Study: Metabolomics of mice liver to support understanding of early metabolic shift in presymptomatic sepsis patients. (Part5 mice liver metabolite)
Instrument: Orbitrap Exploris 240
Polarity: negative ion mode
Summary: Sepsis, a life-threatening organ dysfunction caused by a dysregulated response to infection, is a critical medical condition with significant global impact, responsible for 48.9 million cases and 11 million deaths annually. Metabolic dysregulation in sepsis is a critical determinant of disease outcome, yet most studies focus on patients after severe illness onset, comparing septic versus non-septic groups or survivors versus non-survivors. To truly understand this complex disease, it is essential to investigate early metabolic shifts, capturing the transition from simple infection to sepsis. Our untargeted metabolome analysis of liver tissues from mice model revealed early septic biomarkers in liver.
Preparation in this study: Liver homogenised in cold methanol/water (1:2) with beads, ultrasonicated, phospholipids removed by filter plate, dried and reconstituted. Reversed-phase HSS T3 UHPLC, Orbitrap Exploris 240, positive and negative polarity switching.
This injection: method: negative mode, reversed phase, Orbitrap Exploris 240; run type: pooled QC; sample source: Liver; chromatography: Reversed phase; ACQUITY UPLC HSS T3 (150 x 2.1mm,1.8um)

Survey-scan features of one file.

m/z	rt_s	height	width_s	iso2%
392.886	126	5.9e4	4	-
234.915	126	5.6e4	6	-
143.952	126	4.5e4	5	-
267.944	126	4.3e4	7	-
201.927	126	3.7e4	5	-
171.947	127	1.8e5	5	-
420.916	127	1.0e5	4	-
377.898	127	8.3e4	5	30
171.896	127	4.1e4	7	-
228.916	127	3.8e4	6	-
262.909	128	2.6e5	7	-
260.909	128	1.8e5	7	-
213.889	128	1.7e5	7	-
259.910	128	1.7e5	7	-
256.911	128	1.5e5	7	-
261.910	128	1.1e5	7	-
264.912	128	1.1e5	7	-
215.886	128	1.0e5	8	-
258.909	128	9.8e4	7	-
334.880	128	8.7e4	8	-
218.920	128	5.1e4	7	-
179.928	128	5.1e4	8	-
225.915	128	4.3e4	8	-
204.993	128	3.7e4	7	-
262.087	128	3.6e4	4	-
223.918	129	1.3e5	8	-
369.848	129	7.6e4	6	-
379.877	129	7.2e4	7	30
244.130	130	1.7e5	4	-
341.984	132	6.4e4	4	-
352.013	132	6.1e4	4	-
173.093	132	5.6e4	4	-
362.042	132	5.6e4	4	-
343.981	132	3.6e4	4	-
129.936	136	7.5e4	7	-
116.929	138	2.2e5	44	-
123.902	138	1.4e5	31	-
275.919	138	6.7e4	8	-
148.044	140	2.3e5	4	-
396.012	140	1.3e5	3	-
451.905	140	1.3e5	4	-
282.937	140	1.2e5	4	-
360.953	140	1.1e5	4	-
248.976	140	8.9e4	4	-
614.838	140	8.0e4	4	-
210.885	140	6.5e4	10	-
274.906	140	5.8e4	4	-
158.893	140	5.4e4	85	-
197.890	140	5.3e4	7	-
284.934	140	4.8e4	3	-
350.925	140	4.8e4	3	-
406.959	140	4.7e4	3	-
336.992	140	4.1e4	3	-
285.942	140	3.8e4	3	-
410.902	140	3.7e4	4	-
126.881	141	2.2e5	5	-
293.975	141	1.9e5	4	-
128.878	141	1.4e5	5	-
164.836	141	1.3e5	5	-
283.945	141	1.2e5	3	-
187.861	141	1.0e5	5	-
183.848	141	9.9e4	5	-
272.909	141	8.1e4	4	-
273.917	141	7.9e4	3	-
301.982	141	7.4e4	4	-
159.869	141	7.2e4	10	-
189.858	141	7.0e4	5	-
238.858	141	6.7e4	5	-
248.887	141	5.5e4	6	-
168.836	141	5.0e4	15	-
439.904	141	4.4e4	4	-
334.838	141	4.0e4	17	-
163.929	141	4.0e4	5	-
338.971	141	3.9e4	4	-
92.920	141	3.9e4	6	-
172.830	141	3.8e4	39	-
161.894	141	5.5e4	135	-
153.900	141	5.0e4	14	-
149.887	141	3.9e4	15	-
305.932	144	6.0e4	4	-
295.903	144	5.4e4	4	-
115.004	144	5.1e4	4	-
235.076	144	4.9e4	4	-
285.874	144	4.8e4	4	-
134.988	148	9.4e4	39	-
344.866	148	6.9e4	29	-
275.880	148	4.2e4	121	-
256.955	149	1.1e5	15	-
258.182	149	1.1e5	5	-
231.871	149	7.7e4	121	-
210.950	149	5.0e4	8	-
185.845	149	5.5e4	8	-
359.996	149	4.6e4	4	-
207.976	149	4.3e4	141	-
193.877	149	4.2e4	10	-
228.960	149	3.8e4	14	-
229.874	150	2.1e5	121	-
221.842	150	1.3e5	100	-
255.822	150	8.0e4	39	-
208.918	150	3.7e4	5	-
219.845	151	2.0e5	111	-
265.851	151	5.0e4	101	-
148.879	153	7.9e4	101	-
228.846	153	4.9e4	23	-
163.847	154	1.6e5	80	-
133.907	154	9.2e4	28	-
102.934	157	7.4e4	32	-
288.877	158	2.4e5	4	-
218.939	158	2.3e5	4	-
290.874	158	2.2e5	4	-
309.989	158	1.8e5	3	-
345.966	158	1.7e5	3	-
217.931	158	1.7e5	4	-
298.906	158	1.6e5	4	-
227.960	158	1.3e5	5	-
262.015	158	1.2e5	4	-
290.010	158	1.0e5	4	-
300.903	158	9.9e4	4	-
244.963	158	9.2e4	4	-
373.890	158	8.8e4	5	-
244.004	158	8.3e4	4	-
234.934	158	7.6e4	5	-
208.910	158	7.1e4	4	-
220.936	158	6.7e4	4	-
256.894	158	6.5e4	4	-
322.940	158	6.0e4	4	-
219.928	158	5.8e4	4	-
225.934	158	5.6e4	4	-
275.907	158	5.4e4	4	-
385.891	158	5.3e4	4	-
347.963	158	5.1e4	3	-
348.888	158	4.9e4	4	-
210.907	158	4.5e4	4	-
260.934	158	4.5e4	4	-
250.905	158	4.4e4	4	-
344.887	158	4.1e4	4	-
227.931	158	4.0e4	4	-
363.861	158	3.7e4	5	-
253.909	158	1.2e5	4	-
312.911	158	7.3e4	4	-
257.819	158	7.1e4	40	-
255.906	158	6.7e4	4	-
292.871	158	6.6e4	5	-
212.882	161	4.3e4	19	-
611.718	164	3.7e4	44	-
141.913	166	6.4e4	119	-
165.844	166	5.2e4	76	-
123.902	167	1.6e5	32	-
133.907	167	9.8e4	13	-
267.146	167	6.3e4	5	-
310.932	171	7.5e4	4	-
291.920	171	6.1e4	5	-
285.931	171	4.2e4	5	-
295.959	171	3.6e4	4	-
102.934	173	7.8e4	12	-
129.936	174	1.4e5	19	-
210.879	174	6.4e4	6	-
136.902	177	4.4e4	58	-
126.874	177	3.5e4	13	-
161.850	177	1.6e5	81	-
223.902	177	1.1e5	92	-
265.890	177	9.2e4	56	-
133.907	177	9.0e4	27	-
263.071	178	5.6e4	5	-
465.787	180	1.1e5	119	-
134.988	180	9.2e4	102	-
461.795	180	3.6e4	81	-
145.941	180	4.6e4	21	-
332.031	185	8.1e4	4	-
311.974	185	4.7e4	5	-
322.003	186	7.0e4	5	-
317.937	190	8.1e4	4	-
327.966	190	4.6e4	5	-
319.934	190	4.3e4	5	-
230.843	190	3.9e4	43	-
352.853	193	6.8e4	70	-
125.899	193	5.5e4	116	-
157.863	193	4.7e4	57	-
466.792	193	3.6e4	101	-
275.919	194	9.2e4	71	-
91.912	194	8.2e4	107	-
496.790	194	5.7e4	100	-
463.793	194	4.6e4	72	-
500.785	194	4.0e4	44	-
192.929	194	4.0e4	123	-
219.863	196	1.8e5	91	-
307.856	198	1.5e5	135	-
484.789	198	3.9e4	99	-
102.934	199	8.1e4	43	-
145.941	199	4.7e4	44	-
137.036	200	4.6e4	4	-
276.102	200	4.2e4	5	-
249.091	202	1.1e5	5	-
173.987	203	9.1e4	5	-
129.867	204	1.4e5	91	-
133.907	204	1.0e5	9	-
227.901	204	3.5e4	47	-
123.902	206	1.7e5	59	-
453.786	206	7.0e4	83	-
199.899	209	1.8e5	101	-
